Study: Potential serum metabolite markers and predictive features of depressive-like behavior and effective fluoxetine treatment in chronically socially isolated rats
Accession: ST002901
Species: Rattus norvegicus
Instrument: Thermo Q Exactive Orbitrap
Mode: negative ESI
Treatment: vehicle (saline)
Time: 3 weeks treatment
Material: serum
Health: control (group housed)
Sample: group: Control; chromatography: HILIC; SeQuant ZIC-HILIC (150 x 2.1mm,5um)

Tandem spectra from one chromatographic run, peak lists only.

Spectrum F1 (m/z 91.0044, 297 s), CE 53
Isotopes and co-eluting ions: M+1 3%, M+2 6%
83.2687 | 999

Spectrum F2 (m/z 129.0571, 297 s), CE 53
53.0442 | 666; 58.0297 | 999; 70.9171 | 702; 72.6825 | 591

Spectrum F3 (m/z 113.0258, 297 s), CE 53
62.5710 | 231; 68.9958 | 999; 70.2280 | 227; 77.4782 | 218; 79.7607 | 227; 87.6333 | 258; 93.0886 | 230

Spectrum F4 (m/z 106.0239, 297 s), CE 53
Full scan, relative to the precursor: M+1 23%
52.9926 | 752; 57.0484 | 827; 91.9746 | 999; 106.0239 | 899

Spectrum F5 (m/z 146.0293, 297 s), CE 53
50.0768 | 842; 62.0883 | 859; 72.0313 | 956; 74.9418 | 999

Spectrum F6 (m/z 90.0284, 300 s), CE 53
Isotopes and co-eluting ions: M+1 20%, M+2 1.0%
54.2145 | 35; 72.0174 | 45; 90.0285 | 999

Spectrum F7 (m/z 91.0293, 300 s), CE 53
51.2941 | 247; 91.0296 | 999

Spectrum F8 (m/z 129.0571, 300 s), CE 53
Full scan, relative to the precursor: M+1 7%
51.5881 | 769; 62.3318 | 834; 66.8911 | 809; 70.8511 | 999; 71.8743 | 976; 73.4366 | 990; 73.7412 | 872; 74.5000 | 852

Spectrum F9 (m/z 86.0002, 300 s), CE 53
51.6383 | 189; 71.1411 | 247; 86.0003 | 999

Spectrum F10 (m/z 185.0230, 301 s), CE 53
58.0027 | 511; 59.9550 | 535; 61.4841 | 490; 71.1446 | 542; 83.7158 | 640; 91.9753 | 999

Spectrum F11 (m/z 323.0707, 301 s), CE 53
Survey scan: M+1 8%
81.0470 | 628; 91.9744 | 999; 107.1101 | 524; 132.0467 | 582; 176.0186 | 852; 201.0735 | 590

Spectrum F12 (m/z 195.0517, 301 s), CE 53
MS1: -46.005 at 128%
53.6276 | 699; 60.6325 | 790; 62.2698 | 944; 65.4226 | 845; 86.4762 | 801; 92.2462 | 999; 100.6167 | 996; 165.0091 | 931

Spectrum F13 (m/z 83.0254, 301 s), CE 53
67.2526 | 406; 71.5414 | 445; 75.7221 | 476; 83.0255 | 999

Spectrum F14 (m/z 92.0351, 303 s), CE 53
59.8008 | 343; 76.9575 | 386; 81.7581 | 339; 92.0351 | 999

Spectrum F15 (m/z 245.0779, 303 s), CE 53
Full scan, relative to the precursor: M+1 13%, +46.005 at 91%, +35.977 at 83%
58.0298 | 999; 76.0839 | 616; 84.0096 | 779; 91.9732 | 928; 108.8659 | 626

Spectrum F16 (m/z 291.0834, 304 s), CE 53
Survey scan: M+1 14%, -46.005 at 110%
56.9155 | 681; 63.9430 | 681; 91.9730 | 999; 129.0831 | 800; 205.0055 | 771

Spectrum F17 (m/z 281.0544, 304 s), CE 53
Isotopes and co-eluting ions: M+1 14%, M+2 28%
87.5842 | 819; 141.0551 | 987; 253.4377 | 999; 253.7964 | 979

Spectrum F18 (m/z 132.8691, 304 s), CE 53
51.3960 | 271; 51.8279 | 268; 52.5412 | 252; 54.5809 | 264; 64.0339 | 333; 69.3827 | 265; 78.6980 | 271; 132.8695 | 999

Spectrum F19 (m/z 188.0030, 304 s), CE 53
71.8943 | 173; 79.9576 | 260; 108.0469 | 999; 148.8721 | 203; 188.0040 | 443

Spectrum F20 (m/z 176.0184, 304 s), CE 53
59.0186 | 140; 87.0094 | 170; 116.0523 | 178; 125.0390 | 160; 126.8937 | 155; 176.0179 | 999

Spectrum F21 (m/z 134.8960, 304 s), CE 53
75.2368 | 235; 99.9271 | 674; 110.6879 | 250; 134.8960 | 999

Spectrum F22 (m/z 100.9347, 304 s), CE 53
65.0973 | 878; 66.7792 | 802; 75.6331 | 999; 87.6615 | 773; 88.9171 | 856

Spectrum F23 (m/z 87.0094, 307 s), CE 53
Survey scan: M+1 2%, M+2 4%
73.4912 | 201; 87.0095 | 999

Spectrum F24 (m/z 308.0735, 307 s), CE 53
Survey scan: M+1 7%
61.9882 | 999; 79.8825 | 200; 80.9506 | 247; 82.0097 | 190; 91.9743 | 230; 191.0083 | 225; 197.8201 | 255

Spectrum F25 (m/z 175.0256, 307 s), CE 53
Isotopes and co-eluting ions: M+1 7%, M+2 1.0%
64.9337 | 498; 67.0300 | 437; 87.0096 | 999; 91.9727 | 522

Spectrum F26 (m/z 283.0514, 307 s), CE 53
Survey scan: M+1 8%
78.9622 | 800; 109.6375 | 961; 176.6407 | 999

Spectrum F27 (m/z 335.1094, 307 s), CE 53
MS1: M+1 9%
63.9904 | 490; 78.0851 | 416; 89.0250 | 999; 108.9482 | 436; 263.0828 | 500

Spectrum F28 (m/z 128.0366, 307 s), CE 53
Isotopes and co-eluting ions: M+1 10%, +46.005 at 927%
62.9265 | 456; 91.9755 | 999; 120.0540 | 644; 128.0368 | 969

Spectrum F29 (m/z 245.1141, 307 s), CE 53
51.9453 | 278; 58.0296 | 580; 59.0135 | 450; 63.9533 | 272; 84.0097 | 999; 91.9766 | 637; 95.0106 | 323; 103.1148 | 307; 112.0418 | 499; 155.0477 | 550; 191.2066 | 299; 245.1142 | 668

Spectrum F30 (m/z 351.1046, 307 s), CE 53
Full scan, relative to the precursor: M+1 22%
62.8916 | 333; 82.9296 | 320; 91.9746 | 999; 123.1649 | 400; 280.7325 | 377

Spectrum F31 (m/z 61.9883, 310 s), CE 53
61.9883 | 999

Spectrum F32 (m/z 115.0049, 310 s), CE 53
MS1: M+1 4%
50.5979 | 499; 68.5186 | 538; 71.0140 | 999; 71.1231 | 541; 73.7419 | 551; 81.6446 | 515

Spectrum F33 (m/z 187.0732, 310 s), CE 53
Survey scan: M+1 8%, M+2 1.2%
58.0295 | 326; 79.9577 | 305; 91.9737 | 313; 108.0471 | 999

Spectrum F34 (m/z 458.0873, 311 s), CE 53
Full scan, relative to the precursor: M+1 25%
74.5147 | 759; 95.7568 | 928; 102.4713 | 834; 268.1121 | 962; 328.5718 | 890; 354.1270 | 999

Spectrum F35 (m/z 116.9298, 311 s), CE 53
73.0296 | 661; 91.9739 | 448; 99.9268 | 999; 116.9301 | 974

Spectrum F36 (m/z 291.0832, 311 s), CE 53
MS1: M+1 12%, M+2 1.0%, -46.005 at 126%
56.1529 | 742; 56.2303 | 870; 59.8502 | 762; 97.2320 | 856; 101.3250 | 807; 133.9645 | 882; 134.5338 | 914; 142.4115 | 875; 143.9186 | 853; 155.7262 | 999; 165.5965 | 910

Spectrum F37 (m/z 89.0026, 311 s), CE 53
71.0139 | 999; 72.9933 | 183; 87.0093 | 944

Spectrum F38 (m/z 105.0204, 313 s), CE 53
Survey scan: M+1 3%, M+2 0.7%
59.0137 | 165; 72.9932 | 378; 75.0089 | 311; 105.0205 | 999

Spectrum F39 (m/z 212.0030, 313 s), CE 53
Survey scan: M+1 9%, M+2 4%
79.9577 | 999; 80.9655 | 122; 104.0517 | 117; 112.0750 | 36; 131.0391 | 396; 132.0469 | 932; 212.0031 | 582

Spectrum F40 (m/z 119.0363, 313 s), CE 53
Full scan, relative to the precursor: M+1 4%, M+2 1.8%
72.9932 | 362; 75.0090 | 236; 78.1087 | 65; 91.9735 | 100; 119.0364 | 999

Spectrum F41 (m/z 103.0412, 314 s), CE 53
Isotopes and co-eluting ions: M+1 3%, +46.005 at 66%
57.0344 | 549; 59.0136 | 999; 73.0297 | 503; 103.0410 | 546

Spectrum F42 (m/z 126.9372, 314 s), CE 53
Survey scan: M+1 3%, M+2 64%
60.3256 | 775; 69.4327 | 764; 107.9006 | 999; 117.1721 | 974

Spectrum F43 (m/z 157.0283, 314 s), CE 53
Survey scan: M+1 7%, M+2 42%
91.0956 | 805; 102.9717 | 773; 114.8828 | 999; 123.1292 | 904

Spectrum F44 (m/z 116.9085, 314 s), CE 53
71.0505 | 306; 73.0296 | 537; 99.9269 | 999

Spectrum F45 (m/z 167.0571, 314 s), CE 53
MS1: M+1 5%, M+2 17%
60.0665 | 621; 80.1000 | 779; 81.8975 | 999; 103.1415 | 706

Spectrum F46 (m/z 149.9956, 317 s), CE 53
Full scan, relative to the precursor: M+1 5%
55.0903 | 480; 90.9960 | 595; 106.0057 | 999; 141.2607 | 566; 149.9959 | 786

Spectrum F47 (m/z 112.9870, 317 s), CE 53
68.9958 | 999; 69.0347 | 415; 71.7644 | 251; 83.1372 | 260; 89.1888 | 239

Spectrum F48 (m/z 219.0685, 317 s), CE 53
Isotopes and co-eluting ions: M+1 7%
78.9233 | 232; 89.0253 | 240; 99.9914 | 209; 115.0222 | 699; 146.8465 | 198; 206.9199 | 209; 219.0695 | 999

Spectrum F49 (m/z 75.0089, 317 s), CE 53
55.7435 | 235; 75.0091 | 999

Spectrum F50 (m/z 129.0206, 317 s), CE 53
52.7737 | 708; 55.4722 | 689; 63.2264 | 700; 67.5880 | 741; 73.3791 | 659; 76.8623 | 754; 84.9437 | 999; 85.2766 | 813; 108.8696 | 739

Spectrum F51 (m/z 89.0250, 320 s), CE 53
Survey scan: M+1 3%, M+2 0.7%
71.0139 | 30; 87.0094 | 19; 89.0251 | 999

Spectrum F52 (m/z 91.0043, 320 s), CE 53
62.1816 | 980; 89.2891 | 999

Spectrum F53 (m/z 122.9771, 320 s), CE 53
79.9578 | 999; 91.9751 | 108; 94.9818 | 119; 122.9771 | 217

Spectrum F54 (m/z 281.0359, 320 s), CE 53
51.9559 | 583; 79.9978 | 679; 91.9748 | 999; 116.0639 | 730

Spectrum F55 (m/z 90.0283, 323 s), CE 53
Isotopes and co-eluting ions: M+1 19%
50.4390 | 36; 55.9469 | 33; 77.4205 | 35; 81.6516 | 39; 82.2350 | 40; 90.0285 | 999

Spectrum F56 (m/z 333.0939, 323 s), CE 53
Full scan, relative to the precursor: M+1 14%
50.2914 | 221; 51.5471 | 269; 52.7166 | 225; 61.8792 | 248; 65.5415 | 220; 76.2144 | 257; 78.2294 | 278; 78.6999 | 270; 81.1574 | 266; 82.3871 | 286; 89.0252 | 999; 125.5327 | 268; 143.7372 | 268; 163.8250 | 269; 217.4931 | 265

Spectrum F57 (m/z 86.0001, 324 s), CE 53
53.3041 | 143; 61.8557 | 122; 68.7905 | 145; 86.0001 | 999

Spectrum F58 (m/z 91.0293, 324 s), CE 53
80.6574 | 224; 91.0295 | 999

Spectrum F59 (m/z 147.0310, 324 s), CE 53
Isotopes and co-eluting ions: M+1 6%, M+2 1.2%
62.0065 | 534; 67.9773 | 662; 71.0723 | 522; 73.0296 | 637; 89.0251 | 801; 91.9772 | 999; 142.8548 | 704

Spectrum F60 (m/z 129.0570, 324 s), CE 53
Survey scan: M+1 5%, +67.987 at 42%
69.0290 | 903; 85.0303 | 999; 87.6292 | 959

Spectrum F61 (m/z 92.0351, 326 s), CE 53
55.9816 | 309; 82.4780 | 320; 92.0351 | 999

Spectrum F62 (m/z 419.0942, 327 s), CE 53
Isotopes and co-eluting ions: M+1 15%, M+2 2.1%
91.9737 | 999; 178.9041 | 336; 192.9097 | 360; 384.8059 | 337; 405.4931 | 357

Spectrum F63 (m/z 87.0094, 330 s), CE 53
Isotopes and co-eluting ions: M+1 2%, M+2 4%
53.9965 | 123; 66.0177 | 126; 76.9831 | 181; 87.0093 | 999

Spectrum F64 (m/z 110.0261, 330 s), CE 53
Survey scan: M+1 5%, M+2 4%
82.0301 | 999; 91.9721 | 392; 91.9772 | 457; 110.0260 | 826

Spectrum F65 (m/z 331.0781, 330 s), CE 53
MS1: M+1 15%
76.9887 | 213; 83.0710 | 257; 87.0094 | 999; 210.0430 | 250; 310.8494 | 268

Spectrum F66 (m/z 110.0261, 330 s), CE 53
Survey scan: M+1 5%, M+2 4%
53.3455 | 767; 60.6098 | 719; 60.7289 | 665; 61.8786 | 810; 79.8332 | 701; 91.9768 | 803; 102.4675 | 999; 107.0523 | 740

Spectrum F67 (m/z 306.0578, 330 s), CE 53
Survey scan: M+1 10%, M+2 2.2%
61.9883 | 999; 73.4865 | 226; 95.4442 | 243; 95.5904 | 232; 95.9085 | 236

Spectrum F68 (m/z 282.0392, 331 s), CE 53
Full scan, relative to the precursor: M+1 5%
56.5758 | 944; 85.9660 | 748; 108.4802 | 999

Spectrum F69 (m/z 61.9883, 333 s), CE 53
61.9884 | 999

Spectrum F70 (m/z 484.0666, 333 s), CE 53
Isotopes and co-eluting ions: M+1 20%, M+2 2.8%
59.9448 | 137; 159.0340 | 390; 160.0417 | 999; 170.8625 | 195; 228.1833 | 203; 239.9993 | 216; 272.1518 | 191; 277.7766 | 168

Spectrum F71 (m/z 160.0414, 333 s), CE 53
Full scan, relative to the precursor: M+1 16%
77.9753 | 32; 86.8881 | 33; 102.0923 | 28; 131.0387 | 48; 132.0468 | 70; 134.1756 | 34; 150.8146 | 31; 160.0416 | 999

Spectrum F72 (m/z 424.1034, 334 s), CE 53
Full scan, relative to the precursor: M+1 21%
55.9082 | 291; 56.9228 | 241; 79.9577 | 999; 85.0752 | 298; 129.1340 | 288; 180.0350 | 877; 384.9980 | 301; 408.3104 | 295

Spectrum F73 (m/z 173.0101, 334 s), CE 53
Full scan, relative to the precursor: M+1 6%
54.4618 | 366; 55.1604 | 400; 58.0299 | 453; 61.8683 | 425; 66.1028 | 451; 73.7460 | 435; 85.0298 | 697; 87.3840 | 526; 89.7079 | 456; 91.9740 | 999

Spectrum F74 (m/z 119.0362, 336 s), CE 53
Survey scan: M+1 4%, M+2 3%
72.9932 | 422; 75.0090 | 248; 75.6808 | 79; 82.2136 | 88; 82.8364 | 118; 87.2542 | 90; 119.0363 | 999
